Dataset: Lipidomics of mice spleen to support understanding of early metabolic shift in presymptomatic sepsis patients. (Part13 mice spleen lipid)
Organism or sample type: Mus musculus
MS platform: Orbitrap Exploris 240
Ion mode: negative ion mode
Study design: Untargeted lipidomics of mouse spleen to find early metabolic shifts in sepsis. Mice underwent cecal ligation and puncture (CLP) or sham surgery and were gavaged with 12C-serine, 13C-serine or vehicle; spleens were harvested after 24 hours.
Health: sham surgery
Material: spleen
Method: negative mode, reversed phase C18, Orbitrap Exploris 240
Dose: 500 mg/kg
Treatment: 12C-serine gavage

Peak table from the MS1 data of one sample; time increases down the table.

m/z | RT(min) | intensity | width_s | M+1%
1123.205 | 13.50 | 2.4e5 | 5 | -
1126.178 | 13.50 | 2.2e5 | 5 | -
1102.176 | 13.51 | 8.7e5 | 4 | -
1184.200 | 13.51 | 4.2e5 | 5 | -
1055.091 | 13.51 | 4.0e5 | 5 | -
248.961 | 13.51 | 3.9e5 | 7 | -
249.978 | 13.51 | 3.8e5 | 18 | -
780.591 | 13.52 | 1.5e6 | 3 | 33
834.189 | 13.53 | 1.6e6 | 3 | 71
1032.093 | 13.53 | 1.2e6 | 3 | -
1041.123 | 13.53 | 8.9e5 | 3 | -
1269.226 | 13.53 | 6.9e5 | 5 | 51
461.116 | 13.53 | 5.6e5 | 5 | -
1052.149 | 13.53 | 3.4e5 | 3 | -
1050.150 | 13.53 | 2.9e5 | 3 | -
833.189 | 13.54 | 1.5e6 | 4 | -
1278.101 | 13.54 | 8.9e5 | 3 | 114
747.136 | 13.54 | 6.9e5 | 4 | -
1277.099 | 13.54 | 6.6e5 | 3 | -
1429.117 | 13.54 | 4.7e5 | 4 | -
639.128 | 13.54 | 4.6e5 | 3 | -
1128.176 | 13.55 | 6.2e5 | 3 | -
849.111 | 13.55 | 6.1e5 | 15 | 78
310.931 | 13.55 | 4.4e5 | 10 | -
325.184 | 13.55 | 4.3e5 | 21 | -
1109.250 | 13.57 | 1.6e6 | 3 | -
728.560 | 13.57 | 1.4e6 | 4 | 44
1111.246 | 13.57 | 1.2e6 | 3 | -
1120.142 | 13.57 | 8.4e5 | 3 | -
1039.209 | 13.57 | 7.9e5 | 3 | 74
922.151 | 13.58 | 1.6e6 | 5 | 87
949.163 | 13.58 | 1.6e6 | 4 | -
1233.202 | 13.58 | 1.3e6 | 3 | -
713.054 | 13.58 | 5.6e5 | 4 | -
921.151 | 13.59 | 1.7e6 | 4 | -
1221.183 | 13.59 | 1.4e6 | 5 | 73
993.651 | 13.59 | 7.6e5 | 6 | -
925.149 | 13.59 | 5.6e5 | 3 | -
925.663 | 13.60 | 2.0e6 | 5 | 70
1223.184 | 13.60 | 1.7e6 | 5 | 59
203.074 | 13.60 | 1.7e6 | 5 | -
1132.135 | 13.60 | 1.2e6 | 5 | 94
567.088 | 13.60 | 8.5e5 | 6 | -
201.071 | 13.60 | 7.6e5 | 6 | -
804.591 | 13.60 | 5.7e5 | 5 | -
778.576 | 13.61 | 1.8e6 | 4 | 41
299.044 | 13.61 | 1.8e6 | 4 | -
1328.195 | 13.61 | 9.0e5 | 21 | -
293.827 | 13.61 | 8.1e5 | 3 | -
987.633 | 13.61 | 7.4e5 | 5 | -
293.327 | 13.61 | 7.2e5 | 3 | -
1174.466 | 13.62 | 2.3e6 | 3 | -
847.646 | 13.62 | 1.3e6 | 4 | 49
1203.284 | 13.62 | 1.2e6 | 3 | -
1272.195 | 13.62 | 8.9e5 | 3 | 101
995.079 | 13.62 | 7.5e5 | 6 | 95
1257.147 | 13.62 | 7.1e5 | 10 | -
954.126 | 13.62 | 5.2e5 | 6 | -
997.077 | 13.63 | 1.0e6 | 5 | 58
1131.134 | 13.63 | 7.8e5 | 7 | -
908.227 | 13.64 | 1.9e6 | 4 | 40
639.127 | 13.64 | 1.2e6 | 3 | -
1248.249 | 13.64 | 8.2e5 | 7 | -
899.646 | 13.64 | 7.6e5 | 4 | 72
835.188 | 13.64 | 4.9e5 | 4 | -
791.144 | 13.64 | 4.4e5 | 3 | -
935.111 | 13.65 | 1.4e6 | 8 | 73
1009.131 | 13.65 | 1.1e6 | 8 | 74
1272.212 | 13.65 | 8.1e5 | 5 | 111
1032.157 | 13.65 | 7.9e5 | 7 | -
789.145 | 13.65 | 7.4e5 | 3 | -
891.197 | 13.65 | 6.0e5 | 3 | -
461.116 | 13.65 | 5.5e5 | 5 | -
727.108 | 13.65 | 3.6e5 | 3 | -
967.636 | 13.65 | 3.1e5 | 3 | -
1155.186 | 13.66 | 2.0e6 | 5 | 55
1123.205 | 13.66 | 5.9e5 | 4 | -
890.199 | 13.66 | 5.9e5 | 3 | -
1185.194 | 13.66 | 4.6e5 | 4 | -
1104.181 | 13.66 | 3.7e5 | 8 | -
939.107 | 13.66 | 3.4e5 | 3 | -
955.124 | 13.66 | 2.3e5 | 3 | -
1151.188 | 13.67 | 2.2e6 | 5 | 114
1262.181 | 13.67 | 9.9e5 | 6 | 107
1253.149 | 13.67 | 7.7e5 | 6 | -
730.576 | 13.67 | 3.3e5 | 3 | -
1160.239 | 13.68 | 2.1e6 | 3 | -
1159.239 | 13.68 | 1.7e6 | 4 | -
1254.149 | 13.68 | 1.2e6 | 10 | 71
1214.154 | 13.68 | 8.2e5 | 7 | 57
1129.263 | 13.68 | 3.1e5 | 7 | -
1413.157 | 13.68 | 2.6e5 | 4 | -
1314.159 | 13.68 | 2.4e5 | 5 | 95
1292.171 | 13.69 | 6.7e5 | 7 | 77
1252.150 | 13.69 | 5.9e5 | 5 | -
1212.155 | 13.69 | 5.7e5 | 7 | 97
1182.203 | 13.69 | 4.9e5 | 8 | 108
1211.154 | 13.69 | 4.3e5 | 6 | -
1271.224 | 13.69 | 4.3e5 | 16 | -
1130.263 | 13.69 | 3.7e5 | 8 | 89
371.066 | 13.69 | 3.4e5 | 9 | -
1241.165 | 13.69 | 3.0e5 | 4 | -
1227.214 | 13.69 | 2.9e5 | 8 | -
886.653 | 13.69 | 2.2e5 | 4 | -
958.227 | 13.69 | 2.1e5 | 3 | -
780.591 | 13.71 | 6.4e5 | 4 | 33
1325.105 | 13.71 | 6.0e5 | 5 | -
249.978 | 13.71 | 3.9e5 | 16 | -
1385.164 | 13.71 | 2.2e5 | 5 | 114
1103.184 | 13.73 | 6.2e5 | 8 | -
1216.154 | 13.73 | 3.5e5 | 5 | -
1205.059 | 13.74 | 1.1e6 | 4 | 110
1253.066 | 13.74 | 9.2e5 | 4 | 81
206.973 | 13.74 | 8.6e5 | 16 | -
1065.222 | 13.74 | 8.2e5 | 3 | 94
1251.065 | 13.74 | 5.8e5 | 5 | 105
1076.115 | 13.74 | 5.0e5 | 3 | 82
1382.219 | 13.74 | 4.6e5 | 8 | -
1084.148 | 13.74 | 3.7e5 | 4 | -
1302.206 | 13.74 | 3.3e5 | 14 | -
1440.191 | 13.74 | 2.9e5 | 14 | 106
1331.200 | 13.74 | 2.2e5 | 3 | -
1295.107 | 13.75 | 6.1e5 | 6 | 116
1085.218 | 13.75 | 5.2e5 | 3 | 100
1174.203 | 13.75 | 3.7e5 | 8 | -
1306.207 | 13.75 | 2.9e5 | 14 | -
964.211 | 13.76 | 4.0e5 | 5 | -
1324.308 | 13.76 | 3.3e5 | 3 | 63
861.183 | 13.77 | 1.1e6 | 5 | 82
1042.124 | 13.77 | 7.4e5 | 4 | 57
977.231 | 13.77 | 7.0e5 | 5 | 79
1337.065 | 13.77 | 6.2e5 | 5 | 74
1051.152 | 13.77 | 5.5e5 | 4 | 97
1040.124 | 13.77 | 5.2e5 | 5 | 99
1032.158 | 13.77 | 4.8e5 | 4 | 35
1050.151 | 13.77 | 4.4e5 | 5 | -
1033.090 | 13.77 | 2.7e5 | 5 | -
1384.083 | 13.77 | 2.4e5 | 6 | 128
521.082 | 13.78 | 1.5e6 | 6 | 42
1223.124 | 13.78 | 8.7e5 | 9 | -
661.110 | 13.78 | 8.6e5 | 5 | 45
1191.099 | 13.78 | 7.5e5 | 4 | 109
1391.002 | 13.78 | 4.3e5 | 8 | -
1025.242 | 13.78 | 3.3e5 | 5 | -
1216.128 | 13.78 | 2.7e5 | 3 | -
1030.093 | 13.78 | 2.4e5 | 3 | 80
1028.244 | 13.78 | 2.3e5 | 9 | -
221.025 | 13.78 | 2.3e5 | 14 | -
878.125 | 13.79 | 8.1e5 | 3 | -
1204.099 | 13.79 | 3.0e5 | 4 | -
1075.186 | 13.80 | 5.3e5 | 5 | 91
1204.280 | 13.80 | 3.8e5 | 3 | 117
880.125 | 13.80 | 3.6e5 | 4 | 60
235.926 | 13.80 | 3.4e5 | 15 | -
787.074 | 13.80 | 3.4e5 | 6 | 68
1203.280 | 13.80 | 2.8e5 | 3 | -
1433.117 | 13.80 | 2.8e5 | 9 | -
1174.112 | 13.80 | 2.6e5 | 5 | 87
1039.215 | 13.81 | 2.1e6 | 6 | 91
772.586 | 13.81 | 3.3e5 | 5 | -
1323.106 | 13.83 | 7.7e5 | 3 | 114
664.589 | 13.83 | 4.8e5 | 4 | 60
628.544 | 13.83 | 2.6e5 | 3 | -
1442.186 | 13.83 | 2.5e5 | 14 | 97
567.088 | 13.84 | 2.1e6 | 3 | 38
638.573 | 13.84 | 1.2e6 | 3 | 43
1010.131 | 13.84 | 1.0e6 | 4 | 76
1114.228 | 13.84 | 5.3e5 | 3 | -
1069.278 | 13.84 | 3.8e5 | 3 | 97
1389.003 | 13.84 | 3.6e5 | 4 | 127
1127.211 | 13.84 | 3.3e5 | 3 | -
1144.130 | 13.84 | 3.1e5 | 4 | -
1392.000 | 13.84 | 3.0e5 | 7 | 92
850.112 | 13.84 | 2.9e5 | 14 | -
1399.033 | 13.84 | 2.4e5 | 7 | 113
1489.083 | 13.84 | 2.3e5 | 6 | -
1060.242 | 13.85 | 2.0e6 | 4 | -
461.116 | 13.85 | 1.6e6 | 4 | 45
844.643 | 13.85 | 1.6e6 | 4 | 63
922.659 | 13.85 | 1.4e6 | 4 | 63
803.105 | 13.85 | 1.2e6 | 4 | -
804.105 | 13.85 | 1.1e6 | 4 | 70
1009.130 | 13.85 | 9.8e5 | 4 | -
1038.235 | 13.85 | 8.6e5 | 3 | -
893.155 | 13.85 | 8.4e5 | 4 | 88
507.121 | 13.85 | 8.3e5 | 4 | -
859.690 | 13.85 | 8.3e5 | 5 | 58
1037.234 | 13.85 | 8.1e5 | 3 | -
1173.229 | 13.85 | 7.7e5 | 3 | -
1055.049 | 13.85 | 6.2e5 | 5 | 87
871.662 | 13.85 | 5.8e5 | 4 | 51
990.647 | 13.85 | 4.6e5 | 5 | 54
1379.109 | 13.85 | 4.5e5 | 4 | 131
1123.230 | 13.85 | 3.3e5 | 3 | -
996.077 | 13.85 | 2.9e5 | 6 | -
1125.213 | 13.85 | 2.9e5 | 5 | 96
1185.327 | 13.85 | 2.7e5 | 3 | 71
1188.146 | 13.85 | 2.3e5 | 3 | -
912.627 | 13.85 | 2.2e5 | 3 | -
1247.219 | 13.86 | 1.6e6 | 5 | 118
1163.218 | 13.86 | 1.2e6 | 5 | 66
1416.160 | 13.86 | 3.9e5 | 6 | 58
1413.161 | 13.86 | 3.8e5 | 5 | 131
1188.325 | 13.86 | 2.4e5 | 3 | -
1373.153 | 13.86 | 2.3e5 | 3 | -
896.643 | 13.87 | 5.4e5 | 3 | -
1279.295 | 13.87 | 5.4e5 | 3 | 74
1473.345 | 13.87 | 3.3e5 | 3 | -
1263.139 | 13.88 | 1.7e6 | 9 | 112
818.628 | 13.88 | 6.3e5 | 3 | 66
1379.221 | 13.88 | 4.9e5 | 14 | 105
1305.208 | 13.88 | 4.0e5 | 14 | -
1474.123 | 13.88 | 3.6e5 | 9 | 111
1303.209 | 13.89 | 5.1e5 | 14 | -
1354.192 | 13.89 | 3.9e5 | 3 | -
1162.154 | 13.89 | 3.3e5 | 8 | -
1301.205 | 13.89 | 3.2e5 | 13 | -
1473.124 | 13.89 | 2.4e5 | 10 | -
1337.196 | 13.90 | 1.1e6 | 9 | -
1339.190 | 13.90 | 9.2e5 | 9 | -
1427.118 | 13.90 | 7.8e5 | 19 | 119
707.594 | 13.90 | 7.8e5 | 3 | 59
1356.194 | 13.90 | 4.1e5 | 5 | 67
1387.165 | 13.90 | 4.1e5 | 3 | -
1328.176 | 13.91 | 1.8e6 | 8 | -
680.575 | 13.91 | 1.7e6 | 5 | 52
1327.188 | 13.91 | 1.6e6 | 11 | -
1270.224 | 13.91 | 9.7e5 | 16 | -
1431.117 | 13.91 | 8.4e5 | 16 | -
1322.271 | 13.91 | 5.5e5 | 6 | -
1261.284 | 13.92 | 8.5e5 | 3 | 106
1350.195 | 13.92 | 4.9e5 | 5 | -
508.876 | 13.92 | 3.4e5 | 8 | -
1011.200 | 13.93 | 2.1e6 | 6 | 101
1248.119 | 13.93 | 1.8e6 | 3 | -
1248.463 | 13.93 | 1.6e6 | 3 | -
935.112 | 13.93 | 1.6e6 | 4 | -
1041.226 | 13.93 | 1.3e6 | 3 | -
1282.289 | 13.93 | 8.0e5 | 3 | -
894.156 | 13.93 | 7.7e5 | 5 | -
880.139 | 13.93 | 7.2e5 | 5 | -
1375.189 | 13.93 | 7.0e5 | 5 | -
312.332 | 13.93 | 6.7e5 | 3 | -
1377.179 | 13.93 | 6.6e5 | 6 | -
201.071 | 13.93 | 6.5e5 | 3 | -
1363.288 | 13.93 | 6.4e5 | 4 | -
1073.165 | 13.93 | 6.0e5 | 6 | -
1071.167 | 13.93 | 5.5e5 | 5 | -
1284.287 | 13.93 | 5.5e5 | 4 | -
793.141 | 13.93 | 5.4e5 | 6 | -
803.196 | 13.93 | 4.6e5 | 5 | -
446.905 | 13.93 | 4.3e5 | 3 | -
227.496 | 13.93 | 4.2e5 | 4 | -
299.044 | 13.94 | 2.2e6 | 3 | -
936.112 | 13.94 | 1.7e6 | 4 | 92
1273.304 | 13.94 | 1.6e6 | 4 | 107
1326.190 | 13.94 | 1.5e6 | 10 | -
203.074 | 13.94 | 1.1e6 | 4 | -
879.213 | 13.94 | 8.7e5 | 4 | -
1341.189 | 13.94 | 6.0e5 | 6 | -
877.208 | 13.94 | 5.9e5 | 5 | -
729.178 | 13.94 | 5.0e5 | 6 | -
339.200 | 13.94 | 4.4e5 | 8 | -
1101.259 | 13.96 | 1.8e6 | 5 | 104
1329.174 | 13.96 | 1.7e6 | 8 | 67
845.675 | 13.96 | 1.6e6 | 5 | 52
1347.207 | 13.96 | 9.5e5 | 3 | 103
1325.197 | 13.96 | 9.5e5 | 14 | -
1346.214 | 13.96 | 6.9e5 | 5 | -
1281.293 | 13.96 | 6.0e5 | 6 | -
878.214 | 13.96 | 5.4e5 | 4 | -
671.099 | 13.97 | 9.9e5 | 6 | 58
1173.293 | 13.97 | 4.8e5 | 3 | -
304.914 | 13.98 | 5.6e5 | 31 | -
1336.195 | 13.98 | 5.5e5 | 6 | -
1387.163 | 13.98 | 4.4e5 | 6 | -
1176.283 | 13.98 | 3.9e5 | 3 | -
1253.066 | 13.98 | 3.6e5 | 4 | -
1112.309 | 13.98 | 3.5e5 | 3 | -
1269.223 | 13.99 | 1.7e6 | 16 | -
1180.176 | 13.99 | 1.6e6 | 15 | 62
1183.268 | 13.99 | 9.4e5 | 3 | 109
1324.108 | 13.99 | 6.6e5 | 4 | -
1279.297 | 13.99 | 5.6e5 | 3 | -
1208.061 | 13.99 | 5.0e5 | 4 | -
1305.210 | 13.99 | 3.7e5 | 12 | -
952.161 | 13.99 | 3.2e5 | 5 | -
1389.164 | 13.99 | 3.1e5 | 5 | -
1241.141 | 13.99 | 2.9e5 | 6 | -
1290.172 | 13.99 | 2.4e5 | 11 | -
1194.158 | 14.00 | 6.8e5 | 3 | 88
1296.114 | 14.00 | 4.0e5 | 3 | -
1380.222 | 14.00 | 3.4e5 | 13 | 128
1326.097 | 14.00 | 3.4e5 | 3 | -
1295.116 | 14.00 | 3.1e5 | 6 | -
221.025 | 14.00 | 2.5e5 | 11 | -
1291.162 | 14.02 | 2.7e5 | 10 | 71
806.606 | 14.02 | 2.4e5 | 3 | -
995.077 | 14.03 | 1.4e6 | 5 | 89
1037.234 | 14.03 | 1.2e6 | 5 | -
1041.230 | 14.03 | 6.1e5 | 3 | 57
880.142 | 14.03 | 4.7e5 | 4 | 30
1134.132 | 14.03 | 4.4e5 | 4 | -
1304.211 | 14.03 | 4.1e5 | 13 | -
1131.132 | 14.03 | 4.0e5 | 6 | 111
371.066 | 14.03 | 3.6e5 | 6 | -
465.112 | 14.03 | 3.0e5 | 3 | -
1041.083 | 14.03 | 2.7e5 | 5 | 93
812.127 | 14.03 | 2.3e5 | 4 | -
1081.243 | 14.03 | 2.2e5 | 3 | -
813.125 | 14.03 | 2.1e5 | 5 | -
1234.261 | 14.04 | 1.2e6 | 3 | 106
1121.233 | 14.04 | 1.0e6 | 3 | 55
1144.133 | 14.04 | 9.8e5 | 5 | 78
1233.265 | 14.04 | 7.9e5 | 4 | -
1302.206 | 14.04 | 3.0e5 | 8 | -
1217.223 | 14.04 | 2.6e5 | 7 | -
1084.242 | 14.04 | 2.5e5 | 3 | -
1082.243 | 14.04 | 2.4e5 | 4 | -
1013.088 | 14.04 | 2.1e5 | 5 | 92
1146.133 | 14.05 | 1.2e6 | 4 | 73
1155.165 | 14.05 | 9.9e5 | 3 | 102
1125.209 | 14.05 | 8.7e5 | 5 | 101
637.589 | 14.05 | 3.3e5 | 4 | -
811.126 | 14.05 | 2.7e5 | 5 | -
1301.207 | 14.05 | 2.3e5 | 10 | -
1243.238 | 14.06 | 6.1e5 | 3 | -
1114.228 | 14.06 | 5.7e5 | 6 | -
1321.144 | 14.06 | 2.3e5 | 7 | 88
1323.252 | 14.07 | 2.1e5 | 4 | -
720.371 | 14.10 | 2.9e5 | 3 | -
1372.164 | 14.11 | 6.8e5 | 8 | 66
1185.182 | 14.11 | 4.5e5 | 7 | 106
1214.128 | 14.11 | 4.5e5 | 6 | -
678.604 | 14.11 | 4.3e5 | 3 | 43
1277.300 | 14.11 | 4.2e5 | 3 | 106
1289.178 | 14.11 | 2.3e5 | 12 | -
1121.207 | 14.12 | 2.2e6 | 5 | 43
1405.127 | 14.12 | 3.4e5 | 10 | 91
692.620 | 14.12 | 2.8e5 | 3 | -
1223.225 | 14.12 | 2.6e5 | 3 | -
1184.200 | 14.12 | 2.4e5 | 8 | -
955.121 | 14.12 | 2.3e5 | 9 | -
1229.205 | 14.13 | 2.1e6 | 5 | 85
1152.191 | 14.13 | 2.0e6 | 5 | -
1151.191 | 14.13 | 1.7e6 | 5 | -
936.111 | 14.13 | 7.4e5 | 6 | 93
935.111 | 14.13 | 6.7e5 | 5 | -
325.184 | 14.13 | 5.3e5 | 34 | -
1139.242 | 14.13 | 4.2e5 | 3 | 113
1204.099 | 14.13 | 3.6e5 | 5 | 86
1174.204 | 14.13 | 3.2e5 | 8 | -
1225.222 | 14.13 | 3.0e5 | 4 | 92
1215.129 | 14.14 | 4.8e5 | 6 | 89
1150.147 | 14.14 | 4.2e5 | 3 | -
1343.157 | 14.14 | 3.4e5 | 5 | -
842.672 | 14.15 | 1.5e6 | 4 | 63
389.076 | 14.15 | 8.4e5 | 6 | 23
1346.159 | 14.15 | 5.3e5 | 6 | 83
1344.161 | 14.15 | 4.6e5 | 6 | -
910.660 | 14.15 | 3.4e5 | 3 | 86
1422.181 | 14.15 | 3.2e5 | 6 | 137
832.645 | 14.15 | 3.1e5 | 3 | -
594.123 | 14.15 | 3.0e5 | 16 | -
1041.084 | 14.15 | 2.4e5 | 3 | -
1402.228 | 14.15 | 2.4e5 | 6 | -
1306.208 | 14.15 | 2.2e5 | 12 | -
1241.235 | 14.16 | 1.1e6 | 3 | 106
1319.259 | 14.16 | 9.3e5 | 3 | 122
995.078 | 14.16 | 9.2e5 | 4 | 93
1285.194 | 14.16 | 7.3e5 | 3 | 68
1260.174 | 14.16 | 3.7e5 | 3 | -
1362.211 | 14.16 | 3.6e5 | 4 | -
1283.190 | 14.16 | 2.9e5 | 3 | 116
1042.084 | 14.16 | 2.7e5 | 3 | 95
1259.177 | 14.16 | 2.7e5 | 3 | -
521.083 | 14.17 | 2.0e6 | 4 | 50
1143.205 | 14.17 | 7.0e5 | 4 | 110
611.133 | 14.17 | 6.6e5 | 4 | -
1147.094 | 14.18 | 1.6e6 | 7 | 80
1403.186 | 14.18 | 1.1e6 | 7 | -
1192.101 | 14.18 | 6.0e5 | 5 | 75
1071.168 | 14.18 | 5.4e5 | 5 | 91
1271.233 | 14.18 | 5.4e5 | 6 | -
1191.103 | 14.18 | 4.6e5 | 6 | -
1181.175 | 14.18 | 3.7e5 | 9 | -
1100.196 | 14.19 | 2.2e6 | 9 | 79
1145.095 | 14.19 | 1.4e6 | 8 | 94
1009.129 | 14.19 | 7.4e5 | 3 | 96
1406.185 | 14.19 | 4.1e5 | 6 | -
1100.272 | 14.20 | 1.9e6 | 3 | 104
789.144 | 14.20 | 1.8e6 | 4 | 70
1099.272 | 14.20 | 1.7e6 | 4 | -
1414.153 | 14.20 | 1.6e6 | 10 | 111
1321.120 | 14.20 | 1.0e6 | 3 | -
1413.147 | 14.20 | 9.7e5 | 5 | -
1335.306 | 14.20 | 8.9e5 | 4 | 112
595.100 | 14.20 | 8.5e5 | 4 | 39
1334.303 | 14.20 | 6.3e5 | 3 | -
672.100 | 14.20 | 4.3e5 | 3 | 65
